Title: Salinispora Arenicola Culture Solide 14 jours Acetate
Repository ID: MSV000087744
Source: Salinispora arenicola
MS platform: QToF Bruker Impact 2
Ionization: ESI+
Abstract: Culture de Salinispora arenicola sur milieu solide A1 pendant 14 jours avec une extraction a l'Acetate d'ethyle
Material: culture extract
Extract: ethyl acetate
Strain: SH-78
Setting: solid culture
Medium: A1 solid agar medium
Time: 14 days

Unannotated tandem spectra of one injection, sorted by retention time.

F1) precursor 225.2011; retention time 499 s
55.0547 36
69.0688 16
81.0696 40
83.0852 85
95.0844 51
100.1127 100
109.0995 17
120.0449 17
139.1153 15
143.1186 69
148.0392 22
198.0912 25
199.0943 16
208.0805 29

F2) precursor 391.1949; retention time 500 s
69.0700 12
79.0542 8
91.0539 9
93.0698 24
95.0857 9
105.0700 9
119.0851 35
123.0800 11
147.0795 9
165.0905 73
166.0935 9
249.0532 8
263.0664 100
264.0702 13

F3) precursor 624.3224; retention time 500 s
89.0598 23
95.0858 32
109.0645 23
109.1011 21
111.0802 65
123.0800 34
133.0854 22
151.0754 100
175.1477 17
191.1070 19
230.0441 65
289.1782 19
588.2980 37
589.3081 17

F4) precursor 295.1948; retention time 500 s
81.0695 28
91.0538 12
107.0879 11
109.0645 13
109.1021 7
111.0479 13
119.0867 10
123.0806 7
125.0593 9
137.0595 100
138.0637 7
203.1787 10
231.1736 11
277.1769 18

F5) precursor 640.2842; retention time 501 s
89.0596 57
95.0490 60
123.0805 81
133.0856 48
147.1011 31
151.0754 100
191.1079 28
211.1337 32
290.0639 28
344.0731 27
394.1263 47
412.1403 56
622.2656 62
622.2882 37

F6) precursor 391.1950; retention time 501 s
69.0698 15
79.0537 15
91.0533 18
93.0699 21
95.0855 16
105.0696 34
119.0846 20
123.0800 19
133.1011 13
151.0751 49
165.0905 39
249.0526 82
263.0680 100
277.0827 37

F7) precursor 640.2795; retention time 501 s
89.0599 64
95.0489 53
103.0751 21
123.0805 68
133.0853 43
137.0960 20
151.0749 100
274.0707 28
316.0809 20
344.0776 24
394.1264 55
412.1400 39
604.2629 22
622.2668 69

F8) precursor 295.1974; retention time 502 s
71.0871 15
81.0697 28
93.0701 16
95.0846 15
97.0643 11
109.0648 17
109.1009 18
111.0469 12
123.0830 14
137.0588 100
180.1002 13
185.0769 13
203.0328 11
277.1803 14

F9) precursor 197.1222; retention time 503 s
55.0546 20
67.0531 18
69.0698 23
81.0699 38
82.0408 30
91.0543 52
95.0487 48
97.0292 41
98.0592 37
112.0517 17
119.0862 25
140.0468 100
153.0535 18
169.1211 22

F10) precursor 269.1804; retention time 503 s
55.0542 8
69.0698 7
91.0540 19
99.0446 7
105.0694 9
125.0236 30
133.1004 8
140.0462 18
141.0556 12
153.0554 22
223.1124 43
224.1161 8
251.1641 100
252.1682 18

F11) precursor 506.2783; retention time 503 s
45.0337 15
87.0434 12
89.0593 23
133.0849 20
161.0792 8
190.0836 42
199.0712 10
248.1291 16
318.2065 11
323.1576 10
446.2583 50
447.2491 14
447.2688 10
506.2729 100

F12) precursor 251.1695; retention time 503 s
55.0537 32
91.0542 79
95.0858 35
105.0321 32
105.0700 95
109.1019 31
125.0225 33
125.0268 35
133.1002 60
140.0465 47
153.0537 46
175.1107 30
193.1255 32
223.1111 100

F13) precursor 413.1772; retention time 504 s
81.0709 33
107.0880 46
109.0660 34
114.0908 37
123.0793 45
130.0647 43
152.1173 33
167.1044 38
239.2006 39
242.0804 100
243.0852 75
244.0990 33
260.0914 84
261.0931 81

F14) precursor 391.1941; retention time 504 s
55.0536 8
79.0538 18
91.0540 15
93.0697 8
105.0695 28
109.0644 15
133.0643 10
151.0752 44
165.0914 9
179.1069 9
249.0518 100
250.0558 8
263.0671 21
277.0830 21

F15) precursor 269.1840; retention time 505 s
55.0539 10
57.0697 8
91.0537 17
93.0694 11
95.0847 12
105.0326 13
105.0694 14
125.0229 32
140.0472 18
153.0546 25
223.1119 30
251.1637 100
252.1656 17
252.1806 10

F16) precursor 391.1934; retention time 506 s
79.0542 19
91.0544 23
93.0691 20
97.1015 13
105.0702 46
109.0644 20
123.0800 13
133.1022 16
151.0753 51
179.1063 27
235.0366 11
249.0520 100
263.0683 22
277.0831 62

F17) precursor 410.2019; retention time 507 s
57.0337 6
91.0540 8
123.0808 16
151.1116 26
152.1157 5
230.0450 7
232.1122 100
233.1141 23
242.0800 34
243.0832 5
260.0927 46
261.0972 8
277.0848 5
408.2303 46

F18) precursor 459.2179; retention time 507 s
96.0805 13
114.0912 8
195.1056 5
197.0577 5
248.1433 7
266.1519 16
267.1581 4
328.1517 9
354.1682 8
398.1959 6
415.2188 5
416.2095 10
441.1982 4
459.2112 100

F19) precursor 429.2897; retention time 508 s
95.0847 40
96.0806 31
105.0352 64
109.1002 100
133.1019 29
137.0996 27
155.0683 43
168.1069 33
169.0850 78
174.1302 36
387.2336 58
387.2557 42
427.1816 35
427.3335 26

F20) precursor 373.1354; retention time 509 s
77.0393 3
105.0337 55
105.0704 2
106.0375 6
175.1469 2
225.0758 7
253.0714 69
254.0750 10
331.1191 100
332.1219 21
353.2199 2
356.2897 3

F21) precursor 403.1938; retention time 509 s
79.0541 10
81.0690 30
91.0544 11
95.0853 60
105.0701 25
107.0864 11
109.0648 12
109.1029 10
123.0799 12
151.0752 43
152.1064 11
155.1437 10
249.0523 100
250.0573 12

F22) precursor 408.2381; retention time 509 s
57.0332 3
91.0548 3
107.0503 2
117.0694 6
121.0643 2
123.0798 5
151.1121 4
157.1230 2
230.0433 4
232.1121 100
233.1163 19
242.0813 7
260.0922 10

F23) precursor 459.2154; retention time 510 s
81.0693 9
96.0806 9
105.0322 12
114.0916 20
221.0988 13
233.0820 10
249.0531 16
266.1564 19
328.1535 11
354.1741 10
415.2238 13
416.1965 10
416.2227 12
459.2123 100

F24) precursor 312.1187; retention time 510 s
268.0972 3
269.1067 100
270.1102 20

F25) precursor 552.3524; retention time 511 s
45.0335 5
87.0443 5
89.0600 16
109.1011 9
133.0854 17
133.1008 5
145.0994 5
159.1161 5
232.1117 99
233.1152 20
267.2126 7
285.2193 5
340.2127 6
552.3522 100

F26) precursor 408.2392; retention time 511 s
91.0541 2
117.0698 8
121.0627 3
123.0807 8
151.1111 12
230.0459 5
232.0757 2
232.1114 100
233.1160 20
242.0813 14
260.0916 22
408.2351 33

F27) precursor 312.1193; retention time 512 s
268.0992 3
269.1066 100
270.1100 19
283.0859 2

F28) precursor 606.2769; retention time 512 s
95.0490 36
95.0856 11
107.0852 9
109.1019 9
123.0809 24
137.0965 11
151.0752 100
155.1058 9
163.1113 15
179.1070 25
191.1067 11
209.1171 16
274.0701 10
482.1799 11

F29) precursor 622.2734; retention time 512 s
95.0490 7
95.0857 4
109.0650 7
123.0800 9
151.0750 20
161.0958 4
163.1110 6
179.1071 6
191.1068 4
269.1111 4
273.0620 9
312.1121 100
313.1162 15
622.2669 4

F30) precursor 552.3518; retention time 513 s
45.0335 23
59.0492 9
87.0437 15
89.0593 45
101.0596 8
109.0747 12
131.0892 10
133.0855 30
147.1033 9
177.1119 19
232.1115 73
233.1154 12
340.2100 8
552.3477 100

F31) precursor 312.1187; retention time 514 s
268.0989 3
269.1068 100
270.1106 20
283.0855 2

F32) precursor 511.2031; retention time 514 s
88.0754 13
89.0595 12
113.0597 10
116.0708 14
200.0916 32
269.1061 11
311.1123 15
312.1122 35
313.1158 10
324.1120 42
354.1228 28
364.1085 19
410.1487 21
511.1984 100

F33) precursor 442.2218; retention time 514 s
91.0541 23
107.0490 2
193.1019 2
232.1119 100
233.1149 19

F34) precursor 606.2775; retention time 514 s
89.0595 18
95.0491 44
95.0852 15
107.0856 11
123.0801 32
133.0867 12
137.0959 12
151.0751 100
152.0780 10
163.1117 10
179.1064 30
191.1074 13
209.1171 13
274.0708 16

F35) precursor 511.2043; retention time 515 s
85.0288 8
88.0753 14
116.0702 16
200.0919 28
269.1077 9
311.1075 9
312.1139 31
324.1133 36
354.1242 27
364.1102 10
367.1437 9
382.1186 10
410.1495 11
511.1974 100

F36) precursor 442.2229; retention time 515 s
91.0542 20
107.0488 3
232.1121 100
233.1153 16

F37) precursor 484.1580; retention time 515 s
130.0644 35
131.0699 10
232.1112 8
309.1021 15
311.1065 12
312.1133 9
324.1132 69
325.1182 24
352.1088 24
353.1093 9
440.1595 9
441.1440 10
482.2289 16
484.1513 100

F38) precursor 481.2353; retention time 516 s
91.0542 7
130.0649 100
131.0687 9
172.0973 5
232.1121 26
233.1142 5
271.1216 33
272.1292 6
309.1013 5
311.1068 5
312.1114 5
324.1137 22
338.1310 6
352.1057 6

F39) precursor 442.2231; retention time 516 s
91.0538 21
232.1116 100
233.1151 18

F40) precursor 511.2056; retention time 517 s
88.0759 31
89.0590 35
116.0702 52
200.0921 88
269.1109 25
311.1081 37
312.1145 96
313.1166 27
324.1118 100
325.1217 29
354.1235 80
364.1044 54
382.1163 27
410.1494 49

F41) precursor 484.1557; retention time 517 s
130.0648 28
131.0693 10
232.1106 12
271.1233 14
272.1255 12
309.1047 18
311.1066 12
312.1092 10
324.1118 73
325.1187 24
352.1072 24
441.1411 10
482.2295 20
484.1503 100

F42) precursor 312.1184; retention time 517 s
268.1010 2
269.1067 100
270.1109 18

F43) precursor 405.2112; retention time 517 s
91.0548 19
93.0694 24
105.0698 44
119.0863 20
121.0653 17
123.0815 15
133.1011 15
137.0979 15
151.0750 25
165.0916 31
249.0514 45
263.0671 100
264.0712 15
277.0836 37

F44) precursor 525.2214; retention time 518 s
88.0754 10
101.0600 49
113.0607 11
130.0858 34
133.0865 10
214.1080 100
215.1115 11
269.1063 9
312.1126 49
324.1142 28
354.1270 11
364.1075 14
410.1496 12
525.2190 78

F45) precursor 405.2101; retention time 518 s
79.0547 19
91.0533 25
93.0701 35
95.0852 17
105.0700 63
107.0858 23
119.0859 37
133.1009 21
151.0753 49
165.0906 62
179.1070 29
249.0524 88
263.0669 100
277.0841 70

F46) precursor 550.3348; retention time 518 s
45.0334 17
87.0445 8
87.0621 9
89.0600 22
101.0591 7
103.0748 13
119.0876 7
133.0865 28
147.1013 10
177.1111 14
232.1113 65
233.1163 11
548.3491 14
550.3313 100

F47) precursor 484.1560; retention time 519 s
45.0333 36
87.0621 31
89.0599 52
130.0652 35
133.0869 47
177.1102 22
232.1109 31
272.1243 25
324.1129 87
325.1149 29
325.1271 32
352.1104 37
482.2315 41
484.1502 100

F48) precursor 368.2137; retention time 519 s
95.0883 8
108.0806 6
126.0922 9
135.1229 5
154.0866 100
155.0891 11
168.1005 36
169.1120 5
266.0809 5
268.1146 5
270.1371 5
290.0229 5
293.1126 5
366.2789 11

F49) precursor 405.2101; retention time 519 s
79.0545 14
83.0848 9
91.0539 15
93.0696 9
95.0859 8
105.0696 27
109.0649 10
133.0640 9
151.0751 41
165.0896 11
249.0519 100
250.0564 10
263.0674 29
277.0831 31

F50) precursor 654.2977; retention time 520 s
89.0597 29
95.0856 28
123.0798 33
133.0865 29
138.0919 30
151.0754 45
163.1119 28
175.1113 26
203.1415 26
231.1388 48
424.1378 44
618.2762 63
636.2814 100
637.2889 35

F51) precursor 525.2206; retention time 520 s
45.0336 21
59.0495 11
87.0620 13
89.0595 42
101.0596 21
109.0752 11
130.0862 28
133.0864 23
147.1015 16
214.1071 100
312.1110 24
324.1142 27
364.1081 11
525.2172 61

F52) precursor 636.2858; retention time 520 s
87.0439 36
89.0596 100
103.0758 41
133.0856 82
135.0804 35
147.1004 35
151.0747 70
177.1138 38
191.1276 36
246.0386 50
286.0710 49
354.1313 35
600.2612 44
618.2798 34

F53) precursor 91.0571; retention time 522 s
50.0171 5
51.0230 7
55.9338 3
56.9644 5
57.9369 16
61.9271 3
63.0204 7
65.0386 76
72.9319 3
77.9976 10
87.0038 16
91.0542 100

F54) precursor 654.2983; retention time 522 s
59.0491 13
98.9841 100
117.0907 10
133.0860 11
174.9918 80
176.9897 15
250.9996 54
252.9969 20
327.0069 95
328.0095 9
329.0033 66
618.2740 12
620.2936 15
636.2792 18

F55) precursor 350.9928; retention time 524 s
95.0486 15
98.9851 100
105.0689 13
133.1036 12
137.0964 14
139.0145 56
151.1107 12
196.9727 19
215.0236 12
272.9834 64
274.9809 53
294.1105 43
313.0154 12
348.9894 68

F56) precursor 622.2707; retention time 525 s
45.0335 17
89.0598 24
95.0490 36
95.0852 18
107.0868 17
109.0645 45
123.0802 42
133.0862 28
137.0959 16
151.0747 100
163.1103 23
179.1057 29
273.0612 42
622.2696 33

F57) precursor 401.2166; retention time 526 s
55.0535 5
79.0541 10
83.0854 5
91.0545 7
95.0857 8
97.1007 8
105.0699 25
107.0849 5
109.0650 13
123.0807 7
133.0651 7
151.0750 50
249.0517 100
250.0550 10

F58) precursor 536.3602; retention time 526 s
45.0334 6
59.0483 5
89.0599 12
101.0587 8
102.0668 5
103.0740 5
107.0854 5
133.0862 11
147.1016 5
147.1140 5
161.1321 6
232.1120 58
233.1142 8
536.3563 100

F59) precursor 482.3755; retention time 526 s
57.0330 67
59.0494 12
89.0595 20
99.0803 25
115.0766 13
133.0882 23
157.1222 100
158.1281 13
215.1674 19
232.1125 19
348.1138 22
362.1304 13
394.1471 12
465.3506 20

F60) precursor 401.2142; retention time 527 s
55.0540 4
79.0540 11
91.0541 6
95.0851 6
97.1009 8
105.0701 22
107.0862 7
109.0649 9
123.0798 7
133.0636 8
151.0752 48
152.0781 4
249.0520 100
250.0577 8
